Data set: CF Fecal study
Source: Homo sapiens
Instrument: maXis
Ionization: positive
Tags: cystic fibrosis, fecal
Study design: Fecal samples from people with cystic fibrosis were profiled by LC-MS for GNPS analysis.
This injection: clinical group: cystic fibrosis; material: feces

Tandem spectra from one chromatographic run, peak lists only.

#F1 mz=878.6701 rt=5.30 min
m/z (Th)     Abundance
861.6454     381
472.3028     897
470.3836     356
453.3553     1000
450.3213     426
414.2974     446
399.3247     379
381.3162     472
343.2632     997
325.2510     807

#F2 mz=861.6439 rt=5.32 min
m/z (Th)     Abundance
473.3064     180
472.3027     1000
454.3579     220
451.3246     197
450.3200     757
432.3112     222
415.3015     237
414.2997     701
339.2651     177
325.2506     289

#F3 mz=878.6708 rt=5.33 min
m/z (Th)     Abundance
861.6522     149
473.3036     251
472.3003     528
453.3513     140
450.3212     551
432.3125     117
415.3013     281
414.2993     1000
344.2661     170
325.2537     158

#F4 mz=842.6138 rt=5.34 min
m/z (Th)     Abundance
451.3243     280
450.3223     939
433.3138     62
432.3101     206
415.3036     288
414.3009     1000
340.2708     47
339.2686     149
321.2571     76
215.1788     49

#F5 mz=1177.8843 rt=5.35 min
m/z (Th)     Abundance
786.5939     50
785.5884     62
768.5859     46
767.5823     70
750.5789     59
749.5740     114
376.2932     60
375.2886     190
358.2815     306
357.2788     1000

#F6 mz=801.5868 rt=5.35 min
m/z (Th)     Abundance
410.3232     133
391.2813     176
374.2761     234
373.2727     1000
358.2805     67
357.2775     307
356.2681     236
355.2636     902
337.2492     72
159.1175     54

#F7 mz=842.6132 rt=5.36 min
m/z (Th)     Abundance
451.3244     277
450.3210     1000
433.3146     68
432.3112     417
431.2754     109
415.3016     235
414.2981     638
340.2706     93
339.2686     244
321.2585     73

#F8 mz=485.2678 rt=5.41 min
m/z (Th)     Abundance
485.2669     211
431.3153     106
426.1944     96
414.3074     89
413.3026     217
324.1595     81
190.0141     44
163.1156     101
162.1127     1000
103.0379     45

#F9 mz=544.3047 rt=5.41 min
m/z (Th)     Abundance
544.3015     201
542.3803     52
511.2979     46
506.3305     279
486.2318     63
485.2295     77
383.2040     52
341.1908     78
163.1169     81
162.1126     1000

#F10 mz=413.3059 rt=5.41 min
m/z (Th)     Abundance
413.3084     1000
411.2781     315
397.3388     178
383.2762     165
241.1986     148
204.1492     144
161.1308     160
159.1153     204
135.1168     152
133.1019     144

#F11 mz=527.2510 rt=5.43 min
m/z (Th)     Abundance
527.2488     335
382.1712     135
376.1696     263
303.1712     294
237.0337     107
236.0329     213
205.0673     153
181.1059     122
180.1016     549
162.1116     1000

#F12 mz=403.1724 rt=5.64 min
m/z (Th)     Abundance
403.1718     1000
401.3328     55
387.1877     104
384.3334     63
383.3336     120
323.2836     63
161.1394     50
149.1324     61
121.1003     79
119.0846     73

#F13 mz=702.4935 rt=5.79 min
m/z (Th)     Abundance
702.4924     152
699.3561     40
437.1880     35
415.2143     35
289.2935     113
288.2893     1000
271.2817     98
270.2794     334
268.2668     32
240.2679     52

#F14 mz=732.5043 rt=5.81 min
m/z (Th)     Abundance
437.1933     108
320.3025     48
319.3028     147
318.2989     1000
300.2907     109
282.2797     94
280.2653     41
270.2787     50

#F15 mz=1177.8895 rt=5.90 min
m/z (Th)     Abundance
787.6032     369
786.6002     632
785.5966     705
393.3008     125
375.2908     473
359.2862     187
358.2854     734
357.9061     147
357.2816     1000
339.2691     233

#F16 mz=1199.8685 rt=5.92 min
m/z (Th)     Abundance
809.5837     53
808.5800     165
807.5769     344
434.2958     39
433.2937     177
417.2885     32
416.2868     208
415.2837     1000
358.2821     17
357.2796     61

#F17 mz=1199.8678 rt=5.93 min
m/z (Th)     Abundance
809.5814     45
808.5786     180
807.5754     302
434.2972     48
433.2931     175
417.2874     41
416.2856     269
415.2831     1000
358.2825     21
357.2786     60

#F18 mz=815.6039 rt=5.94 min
m/z (Th)     Abundance
424.3132     75
423.3091     122
405.3007     207
388.2911     339
387.2892     891
370.2827     283
369.2789     1000
358.2791     91
357.2787     200
337.2493     91

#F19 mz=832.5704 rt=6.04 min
m/z (Th)     Abundance
443.3132     57
442.2822     40
441.2797     251
440.2777     1000
422.2652     51
383.3319     84
358.2806     59
357.2777     108
300.2613     76
299.2582     686

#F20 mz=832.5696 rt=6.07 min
m/z (Th)     Abundance
441.2824     332
440.2754     1000
384.3301     135
383.3310     464
375.2903     186
359.2853     134
358.2805     158
357.2785     481
299.2581     337
149.1349     106

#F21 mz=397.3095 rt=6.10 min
m/z (Th)     Abundance
397.3125     1000
395.3243     169
381.2791     68
379.3022     65
377.3157     83
337.2375     121
133.0639     81
121.0982     102
116.0687     69
93.0677      122

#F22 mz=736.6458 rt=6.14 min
m/z (Th)     Abundance
736.6421     30
302.2939     49
301.2928     151
300.2911     627
284.2852     32
283.2812     236
282.2794     1000
265.2673     34
264.2710     21
252.2657     93

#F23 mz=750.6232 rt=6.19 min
m/z (Th)     Abundance
301.2917     142
300.2891     646
284.2866     58
283.2810     254
282.2788     1000
264.2639     80
252.2664     67
211.2068     46

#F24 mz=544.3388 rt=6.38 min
m/z (Th)     Abundance
544.3378     506
542.3185     41
185.0743     83
184.0730     1000
165.0932     44
124.9982     163

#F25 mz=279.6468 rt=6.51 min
m/z (Th)     Abundance
271.1441     252
240.0983     562
210.9694     373
198.9668     241
184.0727     1000
149.0135     324
139.0282     312
124.9988     296
112.9904     454
104.1065     771

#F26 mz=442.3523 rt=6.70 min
m/z (Th)     Abundance
442.3516     1000
147.1175     46

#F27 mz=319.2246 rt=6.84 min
m/z (Th)     Abundance
319.2235     1000
317.3245     74
317.2459     46
299.3125     123

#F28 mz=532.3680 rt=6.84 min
m/z (Th)     Abundance
532.3684     1000
260.1203     78
243.0886     47
226.1307     58
214.1240     61
213.1236     74
202.0710     60
201.0693     267
155.0814     86
100.0827     63

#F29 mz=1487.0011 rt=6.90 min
m/z (Th)     Abundance
1487.0027    95
993.6786     87
992.6756     261
991.6709     545
599.4384     64
498.3434     33
497.3426     189
496.3399     1000
184.0724     36
104.1058     35

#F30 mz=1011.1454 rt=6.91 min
m/z (Th)     Abundance
1011.1493    35
762.9872     39
520.3244     60
519.3270     167
518.3210     1000
511.3534     40
510.3568     39
496.3376     36
459.2460     170
104.1068     366

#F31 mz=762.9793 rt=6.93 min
m/z (Th)     Abundance
762.9760     294
518.3201     471
515.8127     242
515.3124     252
486.2805     91
478.3267     144
459.2459     293
313.2711     127
105.1100     128
104.1065     1000

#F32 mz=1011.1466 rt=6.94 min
m/z (Th)     Abundance
1011.1421    23
520.3255     28
519.3236     170
518.3899     22
518.3214     1000
510.3522     28
496.3343     43
460.2517     34
459.2459     143
104.1063     203

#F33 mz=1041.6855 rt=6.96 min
m/z (Th)     Abundance
1041.6892    505
547.3600     258
546.3542     756
518.3220     269
497.3424     289
496.3393     783
478.3365     142
459.2434     157
184.0735     1000
104.1072     583

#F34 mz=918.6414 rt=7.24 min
m/z (Th)     Abundance
546.3456     77
545.3427     343
544.3378     1000
522.3499     33
487.2693     41
486.2663     186
485.2645     808
339.2875     26
146.9828     87
104.1071     407

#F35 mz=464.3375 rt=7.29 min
m/z (Th)     Abundance
447.3282     299
446.3290     584
183.0838     178
182.0814     1000
165.0542     647
147.0445     101
137.0767     93
136.0756     674
123.0425     108
119.0480     120

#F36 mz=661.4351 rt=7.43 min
m/z (Th)     Abundance
661.4378     37
389.1857     26
366.1395     137
365.1371     1000
363.1707     39
361.1777     69
322.2783     39
243.0967     31
230.1588     27
229.1543     138

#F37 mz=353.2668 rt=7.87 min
m/z (Th)     Abundance
353.2664     1000
351.2528     129

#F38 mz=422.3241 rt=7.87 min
m/z (Th)     Abundance
422.3249     1000
407.2531     74
385.2932     52
353.2715     43
314.2722     46
313.2732     212
239.2353     77
169.0256     235
129.0533     50
112.9991     115

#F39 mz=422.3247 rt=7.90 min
m/z (Th)     Abundance
422.3243     1000
407.3476     13
407.2548     23
323.2563     14
313.2737     158
239.2350     19
187.0330     17
169.0246     103
129.0517     26
113.0002     30

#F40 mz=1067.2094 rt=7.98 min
m/z (Th)     Abundance
805.5217     19
548.3542     50
547.3557     255
546.3536     1000
543.3351     20
538.3787     29
524.3673     28
488.2821     21
487.2781     98
104.1076     237

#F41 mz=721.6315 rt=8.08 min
m/z (Th)     Abundance
403.3533     190
386.3489     392
385.3469     1000
313.2747     115
284.2674     72
283.2629     504
247.2448     69
243.2109     68
203.1790     73
147.1176     78

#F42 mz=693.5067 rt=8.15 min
m/z (Th)     Abundance
394.2435     230
393.2406     1000
284.2689     24
283.2633     140
265.2502     29
239.2368     87
155.0110     557
109.1007     41
98.9851      42
95.0862      23

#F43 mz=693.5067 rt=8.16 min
m/z (Th)     Abundance
395.2448     31
394.2432     189
393.2402     1000
284.2668     29
283.2626     135
265.2551     23
239.2355     73
155.0098     579
109.1006     46
98.9840      70

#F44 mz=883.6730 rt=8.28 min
m/z (Th)     Abundance
472.3271     67
471.3273     259
470.3232     1000
438.3473     27
437.3432     252
436.3392     822
323.2545     17
188.0670     17
166.0852     12
154.0829     18

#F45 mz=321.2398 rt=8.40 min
m/z (Th)     Abundance
321.2409     1000
176.1497     43

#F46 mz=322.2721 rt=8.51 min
m/z (Th)     Abundance
322.2715     1000
306.2455     69

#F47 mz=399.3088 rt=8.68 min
m/z (Th)     Abundance
399.3081     1000
380.3643     119
312.2953     107
311.2931     613
206.1272     101
135.1185     108

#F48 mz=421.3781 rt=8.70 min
m/z (Th)     Abundance
421.3781     481
265.2561     89
183.0814     135
182.0814     1000
165.0536     382
159.1477     178
155.0120     117
137.0753     86
136.0751     541
123.0424     193

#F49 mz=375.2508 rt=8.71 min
m/z (Th)     Abundance
375.2502     1000
357.2369     267
338.2769     162
332.2902     181
287.2393     292
264.2408     198
263.2360     285
189.1288     137
134.1045     200
133.0940     148

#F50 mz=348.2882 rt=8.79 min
m/z (Th)     Abundance
348.3408     119
348.2882     1000
347.3385     132

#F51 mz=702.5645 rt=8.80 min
m/z (Th)     Abundance
388.2823     41
379.2749     41
378.2682     158
377.2656     628
376.2830     81
350.2925     38
349.3434     41
349.2909     323
348.2874     1000
347.1950     69

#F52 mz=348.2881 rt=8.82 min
m/z (Th)     Abundance
348.3481     28
348.2871     1000
348.2178     29
347.3428     103
347.2583     20
347.1970     24

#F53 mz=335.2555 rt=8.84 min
m/z (Th)     Abundance
335.2563     1000
298.2824     49

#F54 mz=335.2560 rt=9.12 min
m/z (Th)     Abundance
335.2553     1000
333.2432     45

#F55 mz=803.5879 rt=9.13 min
m/z (Th)     Abundance
492.4100     53
491.3966     79
426.2977     166
425.2835     376
424.2791     1000
423.3075     122
422.3001     291
403.2970     59
402.2978     378
184.0708     43

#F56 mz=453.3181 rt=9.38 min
m/z (Th)     Abundance
453.3174     1000
451.2953     103
450.3084     47
435.2861     98
342.3059     85
341.3027     253
187.0394     61
169.0257     585
113.0003     182
109.1018     71

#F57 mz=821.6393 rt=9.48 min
m/z (Th)     Abundance
430.3260     114
429.3605     95
429.3171     382
428.3145     771
416.3161     104
395.3353     117
394.3311     348
166.0860     1000
132.1011     163
120.0803     299

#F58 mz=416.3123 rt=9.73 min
m/z (Th)     Abundance
416.3101     1000
380.2851     392
379.2812     731
353.1668     320
338.2764     354
337.2760     503
150.0578     528
117.0551     696
104.0527     376
95.0850      506

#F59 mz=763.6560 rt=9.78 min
m/z (Th)     Abundance
761.5851     243
760.5851     149
392.2885     188
391.2830     271
384.3364     199
383.3357     291
382.3302     1000
184.0736     792
124.0847     124
118.0850     280

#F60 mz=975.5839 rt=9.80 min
m/z (Th)     Abundance
975.5746     109
661.2913     75
660.2890     396
659.2862     1000
606.5359     63
339.2849     193
337.2683     181
336.2582     133
335.2552     411
264.2688     72

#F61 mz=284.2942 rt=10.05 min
m/z (Th)     Abundance
284.2936     1000
153.1665     27

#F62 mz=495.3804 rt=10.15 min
m/z (Th)     Abundance
495.3798     1000
493.3768     34
492.4147     50
475.4066     52
208.1004     41
185.0731     36
184.0732     108
104.1061     23

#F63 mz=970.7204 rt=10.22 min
m/z (Th)     Abundance
952.7033     88
646.6121     164
629.6053     110
628.5992     251
496.3828     227
495.3783     647
282.2791     191
265.2713     276
264.2681     1000
252.2665     151

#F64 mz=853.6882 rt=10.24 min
m/z (Th)     Abundance
498.3903     16
497.3852     68
496.3837     463
495.3806     1000
491.4047     19
384.3218     34
383.2980     28
382.2985     115
381.2966     423
377.2630     65

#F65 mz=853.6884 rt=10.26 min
m/z (Th)     Abundance
498.3922     15
497.3848     79
496.3830     330
495.3810     1000
491.4090     24
384.3230     15
383.3027     26
382.2994     97
381.2972     351
122.0951     11

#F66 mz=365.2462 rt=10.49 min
m/z (Th)     Abundance
365.3050     707
365.2458     1000
365.1393     45

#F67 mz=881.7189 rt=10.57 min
m/z (Th)     Abundance
513.3974     17
498.3902     17
497.3856     64
496.3843     468
495.3805     1000
411.3372     27
410.3286     149
409.4014     22
409.3278     524
155.0083     20

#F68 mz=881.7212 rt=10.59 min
m/z (Th)     Abundance
497.3832     53
496.3848     403
495.4753     28
495.3811     1000
495.2469     11
411.3386     27
410.3312     144
409.3288     473
310.2806     13
309.2779     13

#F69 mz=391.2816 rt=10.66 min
m/z (Th)     Abundance
391.2814     1000
317.2434     112

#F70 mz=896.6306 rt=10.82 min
m/z (Th)     Abundance
574.5305     45
573.5290     276
572.5256     1000
555.5179     118
554.5139     304
536.5024     69
300.2902     113
283.2812     68
282.2791     263
264.2690     99

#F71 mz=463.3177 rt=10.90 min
m/z (Th)     Abundance
463.3184     1000
400.2417     94
395.2306     50
168.0342     94
165.0928     93

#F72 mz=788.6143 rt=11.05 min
m/z (Th)     Abundance
788.6133     82
786.5903     29
480.5170     34
408.3016     25
407.3033     28
406.3004     271
405.2972     1000
318.2424     35
317.2424     73
184.0732     336

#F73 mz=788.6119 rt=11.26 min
m/z (Th)     Abundance
788.6162     152
787.0378     65
786.6053     56
786.5630     48
785.4938     58
785.4296     68
550.4185     40
184.0728     1000

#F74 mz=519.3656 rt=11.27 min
m/z (Th)     Abundance
519.3651     1000
517.3858     112
516.3669     83
270.3119     124

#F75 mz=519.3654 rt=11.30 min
m/z (Th)     Abundance
519.3669     1000
517.4172     420
517.3527     175
480.5223     231
326.2832     161
270.3141     309
212.1030     129

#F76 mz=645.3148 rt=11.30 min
m/z (Th)     Abundance
645.3162     197
643.4823     157
628.6072     118
353.0712     168
352.0716     759
351.0656     392
282.2792     102
269.0578     227
268.0540     1000
264.2686     285

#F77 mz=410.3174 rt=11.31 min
m/z (Th)     Abundance
410.3164     873
203.1060     93
191.1047     218
189.0913     176
177.0907     139
152.0793     89
151.0747     1000
150.0659     278
123.0794     102
107.0857     83

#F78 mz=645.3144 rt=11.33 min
m/z (Th)     Abundance
645.3091     260
630.6172     151
628.6007     138
353.0741     231
352.0724     700
351.0637     530
269.0567     193
268.0525     1000
264.2668     502
262.2514     146

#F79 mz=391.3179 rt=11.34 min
m/z (Th)     Abundance
391.3185     1000
389.2550     41
149.0238     70

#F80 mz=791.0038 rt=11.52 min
m/z (Th)     Abundance
791.0042     150
789.0245     90
408.3168     215
407.3132     1000
249.1112     95
184.0730     207
177.1109     60
165.0905     117
144.0774     74
133.0853     110

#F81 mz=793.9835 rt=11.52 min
m/z (Th)     Abundance
793.9839     333
792.0067     96
791.5038     143
791.0024     184
408.3165     308
407.3125     1000
293.1373     54
184.0730     77
165.0918     75
133.0850     60

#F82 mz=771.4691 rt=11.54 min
m/z (Th)     Abundance
771.4672     1000
769.4921     196
768.9914     346
293.1412     134
188.1049     107
184.0755     125
177.1148     155
166.0914     120
165.0904     136
149.0959     160

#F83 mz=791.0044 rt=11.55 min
m/z (Th)     Abundance
790.9988     86
788.6194     214
293.1379     85
221.1392     108
184.0743     1000
177.1106     139
165.0906     121
149.0946     106
144.0813     82
133.0874     99

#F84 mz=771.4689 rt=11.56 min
m/z (Th)     Abundance
771.4681     1000
769.4896     363
768.9847     404
293.1335     112
177.1114     93
166.0899     168
165.0910     162
149.0957     98
144.0769     116
133.0886     115

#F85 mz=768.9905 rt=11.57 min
m/z (Th)     Abundance
768.9907     1000
767.0220     339
293.1392     471
249.1129     453
184.0719     545
177.1124     449
166.0904     409
165.0903     580
144.0751     504
133.0852     323

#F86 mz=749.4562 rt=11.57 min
m/z (Th)     Abundance
749.4552     1000
747.4777     256
746.9795     332
249.1119     125
188.1023     123
184.0734     123
177.1110     147
166.0899     110
165.0911     202
133.0853     116

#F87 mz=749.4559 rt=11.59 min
m/z (Th)     Abundance
749.4557     1000
747.4805     238
746.9783     255
657.3638     48
293.1402     98
188.1017     66
177.1127     79
166.0912     61
165.0903     147
144.0767     107

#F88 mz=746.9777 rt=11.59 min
m/z (Th)     Abundance
746.9771     1000
745.0070     285
293.1375     317
249.1117     342
188.1022     236
166.0885     458
165.0899     463
149.0968     232
144.0766     635
133.0852     364

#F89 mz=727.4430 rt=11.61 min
m/z (Th)     Abundance
727.4432     1000
725.4678     320
724.9674     260
293.1389     115
188.1031     71
184.0733     96
177.1109     87
166.0898     105
165.0907     170
133.0855     74

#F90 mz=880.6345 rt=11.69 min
m/z (Th)     Abundance
558.5320     91
557.5323     302
556.5297     1000
540.5286     99
539.5211     299
538.5182     812
520.5074     84
284.2947     278
272.2584     162
266.2833     149

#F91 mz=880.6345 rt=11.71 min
m/z (Th)     Abundance
558.5355     80
557.5318     386
556.5306     1000
540.5229     60
539.5233     197
538.5190     635
520.5068     73
284.2928     206
272.2589     145
266.2840     180

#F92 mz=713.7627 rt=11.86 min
m/z (Th)     Abundance
695.5408     98
694.5366     72
432.3108     97
415.3037     271
414.3000     1000
339.2671     169
321.2569     90
264.2668     118
201.1616     175
157.1204     78

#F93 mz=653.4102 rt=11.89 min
m/z (Th)     Abundance
653.4130     877
651.7570     356
651.4204     453
293.1371     552
249.1134     539
188.1027     402
166.0893     552
149.0950     1000
144.0765     425
133.0851     549

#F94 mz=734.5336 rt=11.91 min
m/z (Th)     Abundance
734.5339     1000
730.5045     96
576.4897     121
484.3251     104
456.3600     131
455.2974     386
454.2913     631
436.2774     153
415.3044     156
184.0718     213

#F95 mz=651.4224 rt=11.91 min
m/z (Th)     Abundance
651.4257     492
647.7344     395
513.3928     514
293.1383     663
249.1123     707
177.1116     809
166.0896     792
149.0955     1000
144.0769     841
133.0853     569

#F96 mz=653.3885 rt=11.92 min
m/z (Th)     Abundance
653.3865     1000
651.7375     332
651.4004     245
513.3781     224
293.1286     309
177.1063     213
166.0832     317
149.0909     547
144.0717     315
133.0815     244

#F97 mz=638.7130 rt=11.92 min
m/z (Th)     Abundance
638.7103     1000
513.3770     325
293.1280     359
249.1034     397
177.1045     337
166.0834     315
149.0908     609
146.0591     259
144.0717     432
133.0820     359

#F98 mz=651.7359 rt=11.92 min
m/z (Th)     Abundance
651.7356     555
647.3776     301
513.3762     491
293.1285     442
249.1027     327
177.1062     535
166.0836     339
149.0911     1000
144.0717     441
133.0815     339

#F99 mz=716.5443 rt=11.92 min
m/z (Th)     Abundance
700.5416     56
699.5374     185
698.5347     404
537.4893     128
536.4864     291
518.4769     96
282.2701     112
265.2624     163
264.2605     1000
252.2597     232

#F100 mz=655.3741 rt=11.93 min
m/z (Th)     Abundance
655.3748     675
653.7224     660
653.3887     1000
653.0524     832
513.3755     264
293.1273     247
249.1041     241
177.1070     418
149.0909     398
144.0707     279

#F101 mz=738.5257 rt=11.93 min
m/z (Th)     Abundance
738.5241     1000
736.5143     21
735.4301     28
576.4721     19
484.3082     24
456.2861     21
380.2944     18
135.1079     28

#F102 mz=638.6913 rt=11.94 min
m/z (Th)     Abundance
638.6926     1000
637.0382     427
636.7036     301
513.3602     344
293.1185     405
249.0952     534
166.0785     479
149.0863     849
144.0668     479
133.0772     330

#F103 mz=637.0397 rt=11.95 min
m/z (Th)     Abundance
637.0378     532
513.3580     715
293.1176     874
249.0953     758
188.0924     484
177.1001     636
166.0783     674
149.0862     1000
144.0670     576
133.0769     589

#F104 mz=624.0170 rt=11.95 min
m/z (Th)     Abundance
624.0160     1000
621.9896     444
513.3582     448
293.1180     481
249.0943     666
177.1003     491
166.0797     422
149.0860     719
144.0664     436
133.0768     451

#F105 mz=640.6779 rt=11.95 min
m/z (Th)     Abundance
640.6745     1000
639.0286     458
638.6890     897
638.3588     789
625.2949     373
293.1194     420
249.0947     323
166.0788     341
149.0849     524
144.0673     248

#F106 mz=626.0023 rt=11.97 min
m/z (Th)     Abundance
626.0024     704
624.3500     369
624.0146     1000
623.6833     667
618.3393     328
293.1174     389
249.0934     356
149.0858     544
144.0674     317
133.0751     323

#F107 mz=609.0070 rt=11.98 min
m/z (Th)     Abundance
609.0078     675
513.3585     828
293.1183     769
249.0966     1000
210.0999     488
177.0991     653
166.0772     504
149.0856     854
144.0664     543
133.0777     834

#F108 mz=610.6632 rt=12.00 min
m/z (Th)     Abundance
610.6622     1000
609.0114     257
513.3605     190
459.2114     178
293.1201     258
249.0960     331
177.1021     149
149.0873     274
144.0677     125
133.0766     134

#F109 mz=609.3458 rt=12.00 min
m/z (Th)     Abundance
609.3468     783
514.9091     428
513.3633     630
309.1522     316
293.1203     821
249.0955     610
177.1013     448
149.0862     1000
144.0675     400
133.0779     323

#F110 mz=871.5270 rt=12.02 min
m/z (Th)     Abundance
871.5289     773
869.5522     327
869.0456     330
557.4036     1000
513.3787     328
177.1080     443
166.0852     370
149.0915     568
144.0720     517
133.0821     613

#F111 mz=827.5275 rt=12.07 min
m/z (Th)     Abundance
827.5263     1000
825.5479     496
612.3350     484
557.4233     869
513.3939     586
177.1122     696
166.0897     402
149.0963     738
144.0767     630
133.0857     694

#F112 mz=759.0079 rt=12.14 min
m/z (Th)     Abundance
759.0054     414
557.4205     771
546.2952     580
543.8143     297
513.3932     753
293.1369     296
249.1126     361
177.1124     470
149.0957     1000
133.0859     759

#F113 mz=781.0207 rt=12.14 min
m/z (Th)     Abundance
781.0145     306
568.3104     400
558.4225     480
557.4194     897
513.3947     542
249.1121     350
247.0926     313
177.1113     457
149.0956     915
133.0853     1000

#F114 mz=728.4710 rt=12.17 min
m/z (Th)     Abundance
726.4764     771
725.9745     1000
557.4205     148
513.3937     152
293.1382     101
249.1124     78
177.1121     103
149.0963     185
144.0765     158
133.0857     129

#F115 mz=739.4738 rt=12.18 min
m/z (Th)     Abundance
739.4727     651
557.4194     1000
524.2800     683
513.3950     985
293.1383     521
249.1116     593
177.1117     622
149.0959     967
144.0754     446
133.0857     706

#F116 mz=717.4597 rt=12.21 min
m/z (Th)     Abundance
717.4573     489
557.4205     659
514.3979     321
513.3948     1000
502.2705     563
298.1669     266
249.1122     272
177.1120     371
149.0958     877
133.0852     637

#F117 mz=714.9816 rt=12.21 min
m/z (Th)     Abundance
714.9792     281
557.4196     492
556.5318     309
513.3941     807
502.2676     449
293.1384     340
249.1097     365
177.1115     521
149.0956     1000
133.0851     730

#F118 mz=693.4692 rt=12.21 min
m/z (Th)     Abundance
557.4203     542
514.3969     333
513.3949     957
480.2556     369
477.7768     248
293.1383     373
249.1113     359
177.1122     431
149.0957     1000
133.0857     589
